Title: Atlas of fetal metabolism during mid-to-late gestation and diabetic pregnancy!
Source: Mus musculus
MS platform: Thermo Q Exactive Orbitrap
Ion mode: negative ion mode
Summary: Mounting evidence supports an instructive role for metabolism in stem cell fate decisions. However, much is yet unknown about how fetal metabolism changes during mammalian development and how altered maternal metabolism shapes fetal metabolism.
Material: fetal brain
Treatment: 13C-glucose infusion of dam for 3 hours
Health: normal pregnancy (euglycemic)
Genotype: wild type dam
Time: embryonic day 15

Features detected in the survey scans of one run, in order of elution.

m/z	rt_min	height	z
256.058	6.41	2.3e4	-
178.070	6.41	2.3e4	-
284.124	6.41	2.2e4	-
332.123	6.41	1.9e4	-
74.992	6.41	1.6e4	-
80.915	6.46	1.8e5	-
307.065	6.46	1.4e5	-
146.080	6.46	1.2e5	-
359.046	6.46	1.1e5	-
198.070	6.46	1.0e5	-
140.917	6.46	8.9e4	-
252.934	6.46	7.6e4	-
254.932	6.46	7.5e4	-
192.987	6.46	4.4e4	-
211.082	6.46	3.3e4	-
377.056	6.46	3.1e4	-
333.067	6.46	3.1e4	-
252.053	6.46	2.8e4	-
249.148	6.46	1.9e4	-
217.028	6.52	2.1e5	-
216.034	6.52	1.8e5	-
78.917	6.52	1.7e5	-
217.038	6.52	1.4e5	-
218.041	6.52	1.4e5	-
258.981	6.52	1.1e5	1
205.036	6.52	9.3e4	-
269.961	6.52	7.5e4	-
411.080	6.52	6.7e4	-
272.053	6.52	6.7e4	-
218.032	6.52	5.7e4	-
282.118	6.52	5.6e4	-
219.035	6.52	4.7e4	-
259.815	6.52	4.6e4	-
159.541	6.52	4.6e4	-
303.000	6.52	4.5e4	-
274.050	6.52	3.6e4	-
261.982	6.52	3.3e4	-
184.931	6.52	3.2e4	-
143.914	6.52	2.9e4	-
261.991	6.52	2.4e4	-
298.022	6.52	2.3e4	-
283.028	6.52	2.1e4	-
162.837	6.57	1.8e5	-
160.840	6.57	1.7e5	-
201.800	6.57	1.5e5	-
136.890	6.57	1.3e5	-
92.926	6.57	1.2e5	-
94.923	6.57	1.1e5	-
257.818	6.57	9.8e4	-
254.881	6.57	8.8e4	-
255.821	6.57	8.7e4	-
271.959	6.57	6.8e4	-
357.066	6.57	6.5e4	-
193.814	6.57	6.4e4	-
220.038	6.57	5.7e4	-
312.907	6.57	5.7e4	-
196.063	6.57	5.6e4	-
179.840	6.57	5.5e4	-
239.114	6.57	5.5e4	-
96.965	6.57	3.8e4	-
165.032	6.57	3.7e4	-
96.971	6.57	3.6e4	-
342.073	6.57	3.5e4	-
268.929	6.57	3.4e4	-
152.882	6.57	3.3e4	-
270.927	6.57	3.0e4	-
378.095	6.57	2.8e4	-
74.960	6.57	2.7e4	-
174.976	6.57	2.3e4	-
182.945	6.57	2.3e4	-
305.043	6.62	1.2e5	-
252.883	6.62	8.6e4	-
164.834	6.62	6.7e4	-
132.866	6.62	6.2e4	-
96.979	6.62	4.8e4	-
330.917	6.62	4.6e4	-
227.085	6.62	4.4e4	-
327.085	6.62	3.9e4	-
218.939	6.62	3.8e4	-
96.971	6.62	3.4e4	-
180.989	6.62	3.1e4	-
188.066	6.62	2.8e4	-
98.954	6.62	2.5e4	-
246.960	6.62	2.3e4	-
96.943	6.62	2.2e4	-
325.093	6.68	7.9e4	-
227.029	6.68	7.5e4	-
304.014	6.68	6.4e4	-
214.995	6.68	4.6e4	-
306.011	6.68	4.4e4	-
358.124	6.68	3.6e4	-
572.077	6.68	3.4e4	-
170.832	6.68	2.7e4	-
290.087	6.73	2.1e5	-
294.992	6.73	2.0e5	-
286.122	6.73	1.6e5	-
225.064	6.73	1.6e5	-
348.085	6.73	1.6e5	-
326.063	6.73	1.5e5	-
144.005	6.73	1.4e5	-
